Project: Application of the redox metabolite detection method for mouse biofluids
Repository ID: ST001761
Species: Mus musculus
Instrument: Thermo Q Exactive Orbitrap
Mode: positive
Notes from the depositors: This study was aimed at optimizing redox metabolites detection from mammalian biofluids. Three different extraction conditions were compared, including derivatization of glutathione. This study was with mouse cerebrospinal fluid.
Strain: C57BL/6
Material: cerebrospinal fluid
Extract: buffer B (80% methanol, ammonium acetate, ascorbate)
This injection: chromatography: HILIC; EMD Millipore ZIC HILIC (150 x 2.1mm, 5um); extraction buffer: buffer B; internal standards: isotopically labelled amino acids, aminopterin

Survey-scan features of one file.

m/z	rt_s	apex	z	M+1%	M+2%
907.848	259	5.0e4	-	-	-
81.045	259	4.7e4	-	-	-
195.024	259	4.5e4	-	-	-
184.097	259	4.0e4	-	-	-
271.092	259	3.8e4	-	-	-
797.740	259	3.1e4	-	-	-
448.350	259	3.0e4	-	-	-
138.091	259	2.1e4	-	-	-
216.050	260	3.2e4	-	-	-
220.081	262	3.5e4	-	-	-
158.118	262	2.1e4	-	-	-
203.052	263	4.2e4	-	-	-
144.079	263	3.7e4	-	-	-
285.200	265	4.0e4	-	-	-
759.220	265	3.6e4	-	-	-
160.060	265	3.3e4	-	-	-
158.190	265	2.4e4	-	-	-
187.071	265	2.2e4	-	-	-
518.432	266	6.5e4	-	-	-
171.040	266	5.5e4	-	-	-
201.039	266	5.1e4	-	-	-
165.088	266	4.6e4	-	-	-
244.190	266	4.4e4	-	-	-
126.066	266	3.6e4	-	-	-
250.051	266	3.0e4	-	-	-
332.005	266	2.7e4	-	-	-
120.089	266	2.5e4	-	-	-
193.008	266	2.4e4	-	-	-
863.786	268	3.8e4	-	-	-
143.076	268	3.7e4	-	-	-
211.169	268	3.3e4	-	-	-
138.055	268	2.6e4	-	-	-
141.051	268	2.6e4	-	-	-
145.985	268	2.1e4	-	-	-
251.046	269	3.2e4	-	-	-
665.465	269	3.0e4	-	-	-
109.101	269	2.5e4	-	-	-
126.019	269	2.4e4	-	-	-
926.813	269	2.4e4	-	-	-
832.239	269	2.3e4	-	-	-
212.164	271	2.1e4	-	-	-
158.045	272	2.9e4	-	-	-
404.235	272	2.6e4	-	-	-
489.359	274	3.9e4	-	-	-
298.184	274	3.5e4	-	-	-
168.138	275	2.6e4	-	-	-
131.118	275	2.5e4	-	-	-
196.126	275	2.5e4	-	-	-
137.035	277	5.9e4	-	-	-
185.103	278	7.3e4	-	-	-
273.253	278	3.4e4	-	-	-
321.055	278	2.8e4	-	-	-
835.756	278	2.1e4	-	-	-
144.175	278	2.1e4	-	-	-
186.076	280	6.4e4	-	-	-
169.060	280	4.2e4	-	-	-
612.181	280	2.6e4	-	-	-
305.171	280	2.5e4	-	-	-
173.154	281	2.1e4	-	-	-
212.055	283	4.2e4	-	-	-
122.060	283	2.8e4	-	-	-
278.087	283	2.7e4	-	-	-
227.125	284	8.5e4	-	-	-
242.222	284	7.6e4	-	-	-
166.072	284	5.7e4	-	-	-
477.397	284	3.5e4	-	-	-
270.315	284	3.3e4	-	-	-
319.284	284	2.7e4	-	-	-
230.175	284	2.6e4	-	-	-
384.252	284	2.1e4	-	-	-
588.446	286	4.5e4	-	-	-
577.413	286	4.4e4	-	-	-
601.522	286	4.0e4	-	-	-
266.024	286	3.9e4	-	-	-
346.310	286	3.6e4	-	-	-
193.159	286	3.2e4	-	-	-
478.388	286	2.7e4	-	-	-
154.086	286	2.4e4	-	-	-
284.206	286	2.3e4	-	-	-
232.129	287	6.9e4	-	-	-
148.025	287	5.8e4	-	-	-
136.048	287	4.7e4	-	-	-
218.139	287	3.9e4	-	-	-
187.071	287	3.7e4	-	-	-
261.108	287	3.6e4	-	-	-
143.034	287	3.3e4	-	-	-
279.180	287	3.1e4	-	-	-
254.001	287	2.9e4	-	-	-
226.097	287	2.5e4	-	-	-
155.045	289	6.4e4	-	-	-
173.119	289	3.4e4	-	-	-
74.060	289	2.6e4	-	-	-
224.185	289	2.5e4	-	-	-
208.190	289	2.3e4	-	-	-
181.053	290	3.1e4	-	-	-
289.040	292	5.3e4	-	-	-
190.050	292	4.4e4	-	-	-
248.014	292	3.8e4	-	-	-
169.122	292	3.3e4	-	-	-
535.265	292	3.1e4	-	-	-
365.082	292	2.8e4	-	-	-
768.704	292	2.7e4	-	-	-
99.055	292	2.0e4	-	-	-
282.118	293	6.7e4	-	-	-
260.069	293	3.3e4	-	-	-
173.201	293	3.1e4	-	-	-
658.508	293	3.1e4	-	-	-
825.771	293	3.0e4	-	-	-
188.129	293	2.7e4	-	-	-
141.066	295	7.6e4	-	-	-
111.081	295	6.1e4	-	-	-
400.254	295	5.2e4	-	-	-
139.018	295	3.6e4	-	-	-
158.090	295	3.3e4	-	-	-
795.724	295	2.9e4	-	-	-
293.196	295	2.8e4	-	-	-
143.040	295	2.7e4	-	-	-
629.553	295	2.4e4	-	-	-
140.079	296	4.3e4	-	-	-
247.226	296	3.3e4	-	-	-
448.349	296	3.3e4	-	-	-
208.064	296	2.9e4	-	-	-
143.118	296	2.8e4	-	-	-
114.055	296	2.7e4	-	-	-
158.190	296	2.7e4	-	-	-
140.107	296	2.5e4	-	-	-
657.584	296	2.4e4	-	-	-
372.318	296	2.0e4	-	-	-
147.076	298	3.9e4	-	-	-
275.258	298	3.6e4	-	-	-
616.477	298	3.4e4	-	-	-
317.149	298	2.8e4	-	-	-
493.349	298	2.7e4	-	-	-
300.201	298	2.6e4	-	-	-
135.080	298	2.6e4	-	-	-
193.122	298	2.5e4	-	-	-
227.175	298	2.5e4	-	-	-
216.086	298	2.4e4	-	-	-
178.131	298	2.2e4	-	-	-
252.071	299	5.1e4	-	-	-
139.098	299	4.4e4	-	-	-
227.102	299	4.2e4	-	-	-
246.060	299	3.7e4	-	-	-
301.139	299	2.9e4	-	-	-
865.801	299	2.3e4	-	-	-
165.066	301	3.9e4	-	-	-
332.005	301	3.0e4	-	-	-
165.113	301	2.5e4	-	-	-
88.021	301	2.0e4	-	-	-
229.154	302	4.3e4	-	-	-
191.040	302	4.0e4	-	-	-
352.123	302	3.3e4	-	-	-
123.080	302	2.2e4	-	-	-
117.102	304	5.5e4	-	-	-
358.201	304	5.0e4	-	-	-
496.420	304	3.7e4	-	-	-
477.397	304	3.3e4	-	-	-
334.338	304	3.1e4	-	-	-
665.465	304	2.9e4	-	-	-
118.068	304	2.9e4	-	-	-
238.180	304	2.6e4	-	-	-
340.267	304	2.5e4	-	-	-
411.178	304	2.5e4	-	-	-
242.284	305	2.8e4	-	-	-
439.381	305	2.6e4	-	-	-
327.077	307	5.2e4	-	-	-
189.073	307	3.2e4	-	-	-
115.112	307	3.0e4	-	-	-
207.959	307	2.2e4	-	-	-
483.408	307	2.1e4	-	-	-
261.972	308	2.6e4	-	-	-
172.141	310	3.3e4	-	-	-
355.284	310	2.9e4	-	-	-
229.199	310	2.7e4	-	-	-
251.070	310	2.6e4	-	-	-
180.102	310	2.5e4	-	-	-
261.108	310	2.2e4	-	-	-
212.164	310	2.2e4	-	-	-
766.689	310	2.0e4	-	-	-
138.043	311	7.8e4	-	-	-
621.439	311	4.3e4	-	-	-
296.043	311	3.8e4	-	-	-
901.802	311	3.0e4	-	-	-
211.169	311	2.9e4	-	-	-
267.980	311	2.7e4	-	-	-
314.147	311	2.7e4	-	-	-
107.070	311	2.7e4	-	-	-
137.050	311	2.6e4	-	-	-
197.154	311	2.3e4	-	-	-
425.364	311	2.2e4	-	-	-
313.176	311	2.1e4	-	-	-
217.107	311	2.1e4	-	-	-
184.024	313	7.8e4	-	-	-
364.136	313	4.4e4	-	-	-
118.050	313	3.9e4	-	-	-
752.513	313	3.0e4	-	-	-
304.205	313	2.9e4	-	-	-
183.149	313	2.7e4	-	-	-
235.154	313	2.3e4	-	-	-
221.998	314	4.1e4	-	-	-
137.051	314	3.9e4	-	-	-
223.082	314	3.3e4	-	-	-
142.086	314	2.4e4	-	-	-
191.128	314	2.2e4	-	-	-
175.002	316	5.3e4	-	-	-
270.279	316	2.1e4	-	-	-
143.154	317	8.0e4	-	-	-
137.040	317	4.0e4	-	-	-
248.076	317	2.2e4	-	-	-
193.122	317	1.9e4	-	-	-
156.102	317	1.8e4	-	-	-
289.273	319	3.9e4	-	-	-
173.056	319	2.9e4	-	-	-
295.066	319	2.6e4	-	-	-
91.054	319	2.4e4	-	-	-
127.075	319	2.2e4	-	-	-
339.180	319	2.2e4	-	-	-
305.268	320	5.3e4	-	-	-
99.055	320	2.8e4	-	-	-
405.299	320	2.6e4	-	-	-
277.237	320	2.6e4	-	-	-
200.055	320	2.5e4	-	-	-
221.074	320	2.3e4	-	-	-
200.201	320	2.3e4	-	-	-
305.171	320	2.3e4	-	-	-
372.318	320	2.3e4	-	-	-
166.107	322	2.7e4	-	-	-
137.071	322	2.7e4	-	-	-
256.175	322	2.6e4	-	-	-
124.039	322	2.5e4	-	-	-
196.126	322	2.5e4	-	-	-
227.175	322	2.4e4	-	-	-
404.236	322	2.4e4	-	-	-
445.119	322	2.1e4	-	-	-
332.279	322	2.0e4	-	-	-
372.135	322	1.8e4	-	-	-
247.092	323	7.7e4	-	-	-
308.097	323	7.4e4	-	-	-
333.299	323	3.3e4	-	-	-
287.221	323	2.3e4	-	-	-
181.122	323	2.2e4	-	-	-
450.369	323	1.7e4	-	-	-
155.081	325	6.1e4	-	-	-
685.202	325	3.8e4	-	-	-
444.308	325	3.8e4	-	-	-
239.102	325	3.0e4	-	-	-
712.643	325	2.9e4	-	-	-
461.272	325	2.8e4	-	-	-
224.083	325	2.5e4	-	-	-
417.376	325	2.4e4	-	-	-
464.144	325	2.4e4	-	-	-
293.195	325	2.1e4	-	-	-
183.138	325	2.0e4	-	-	-
236.113	325	1.7e4	-	-	-
306.082	325	1.7e4	-	-	-
152.082	326	2.4e4	-	-	-
276.071	326	2.2e4	-	-	-
278.248	326	2.1e4	-	-	-
411.179	326	1.8e4	-	-	-
121.072	328	2.5e4	-	-	-
226.097	328	2.4e4	-	-	-
232.014	328	2.3e4	-	-	-
339.180	328	1.9e4	-	-	-
165.062	329	3.1e4	-	-	-
173.154	329	2.1e4	-	-	-
181.040	331	2.9e4	-	-	-
654.565	331	2.1e4	-	-	-
138.116	332	7.4e4	-	-	-
306.300	332	3.3e4	-	-	-
191.128	332	2.0e4	-	-	-
208.191	332	1.8e4	-	-	-
127.123	332	1.7e4	-	-	-
330.079	334	8.1e4	-	-	-
86.096	334	5.5e4	-	-	-
356.222	334	2.7e4	-	-	-
262.165	334	2.6e4	-	-	-
477.397	334	2.3e4	-	-	-
257.222	334	2.1e4	-	-	-
521.381	336	4.5e4	-	-	-
493.350	336	4.1e4	-	-	-
376.060	336	2.5e4	-	-	-
138.091	336	2.4e4	-	-	-
121.101	336	2.0e4	-	-	-
159.076	337	5.2e4	-	-	-
138.055	337	2.5e4	-	-	-
143.118	337	2.2e4	-	-	-
550.217	337	1.8e4	-	-	-
224.185	339	3.0e4	-	-	-
322.910	339	2.8e4	-	-	-
346.310	339	2.6e4	-	-	-
439.381	339	2.4e4	-	-	-
186.160	339	2.3e4	-	-	-
284.206	339	2.3e4	-	-	-
239.175	339	2.3e4	-	-	-
129.139	339	2.0e4	-	-	-
120.089	339	1.9e4	-	-	-
128.071	339	1.8e4	-	-	-
362.210	340	2.9e4	-	-	-
154.050	342	2.3e4	-	-	-
425.364	342	2.0e4	-	-	-
144.927	343	8.7e4	-	-	-
244.932	343	4.4e4	-	-	-
405.299	343	2.9e4	-	-	-
275.258	343	2.8e4	-	-	-
223.063	343	2.3e4	-	-	-
158.045	345	4.1e4	-	-	-
201.051	345	3.7e4	-	-	-
165.051	345	3.6e4	-	-	-
233.113	345	2.6e4	-	-	-
270.315	346	2.7e4	-	-	-
79.021	346	2.0e4	-	-	-
234.149	346	1.6e4	-	-	-
410.186	348	2.9e4	-	-	-
109.101	348	2.8e4	-	-	-
172.141	348	2.8e4	-	-	-
304.899	348	2.3e4	-	-	-
293.174	348	1.6e4	-	-	-
374.108	349	4.2e4	-	-	-
198.087	349	3.7e4	-	-	-
190.071	349	2.3e4	-	-	-
203.143	349	2.3e4	-	-	-
166.086	349	2.3e4	-	-	-
153.127	349	2.0e4	-	-	-
156.102	349	2.0e4	-	-	-
195.138	349	1.6e4	-	-	-
234.917	351	4.2e4	-	-	-
186.076	351	3.9e4	-	-	-
228.207	351	2.9e4	-	-	-
535.265	351	2.4e4	-	-	-
217.107	351	2.3e4	-	-	-
658.508	351	1.9e4	-	-	-
272.076	352	2.2e4	-	-	-
191.128	352	2.1e4	-	-	-
183.083	354	3.4e4	-	-	-
211.071	355	4.4e4	-	-	-
251.046	355	3.6e4	-	-	-
168.946	355	2.8e4	-	-	-
138.043	357	4.2e4	-	-	-
171.040	357	3.7e4	-	-	-
213.087	357	3.6e4	-	-	-
332.096	357	3.3e4	-	-	-
313.052	357	3.1e4	-	-	-
299.085	357	3.0e4	-	-	-
273.253	357	2.8e4	-	-	-
188.055	357	2.8e4	-	-	-
74.060	357	2.5e4	-	-	-
239.128	357	2.1e4	-	-	-
832.238	357	2.0e4	-	-	-
223.075	358	2.8e4	-	-	-
796.736	358	2.0e4	-	-	-
820.736	360	2.6e4	-	-	-
879.817	360	2.4e4	-	-	-
315.056	361	2.5e4	-	-	-
277.179	361	2.5e4	-	-	-
142.086	361	2.4e4	-	-	-
712.643	361	2.4e4	-	-	-
128.071	361	2.3e4	-	-	-
181.122	361	2.2e4	-	-	-
308.047	361	2.1e4	-	-	-
193.122	361	2.1e4	-	-	-
143.118	363	2.8e4	-	-	-
226.097	363	2.7e4	-	-	-
307.113	363	2.6e4	-	-	-
185.056	364	6.7e4	-	-	-
239.102	364	4.7e4	-	-	-
211.169	364	3.6e4	-	-	-
233.174	364	3.4e4	-	-	-
337.143	364	2.8e4	-	-	-
464.143	364	2.7e4	-	-	-
196.126	364	2.7e4	-	-	-
238.180	364	2.7e4	-	-	-
157.061	364	2.6e4	-	-	-
180.159	364	2.3e4	-	-	-
103.956	364	2.3e4	-	-	-
123.080	364	2.3e4	-	-	-
223.064	364	2.0e4	-	-	-
241.059	364	1.7e4	-	-	-
253.079	366	7.7e4	-	-	-
198.040	366	3.5e4	-	-	-
287.221	366	3.1e4	-	-	-
175.071	366	3.1e4	-	-	-
601.522	366	2.6e4	-	-	-
157.122	366	2.2e4	-	-	-
192.087	366	2.1e4	-	-	-
206.100	367	3.7e4	-	-	-
278.087	367	3.5e4	-	-	-
234.144	367	3.4e4	-	-	-
190.090	367	3.1e4	-	-	-
125.096	367	2.7e4	-	-	-
361.222	367	2.5e4	-	-	-
79.021	367	2.2e4	-	-	-
164.092	367	2.2e4	-	-	-
220.177	369	2.4e4	-	-	-
234.006	370	7.3e4	-	-	-
133.032	370	5.6e4	-	-	-
155.069	370	3.9e4	-	-	-
177.112	370	2.4e4	-	-	-
278.247	370	2.2e4	-	-	-
186.040	370	2.0e4	-	-	-
172.060	372	7.8e4	-	-	-
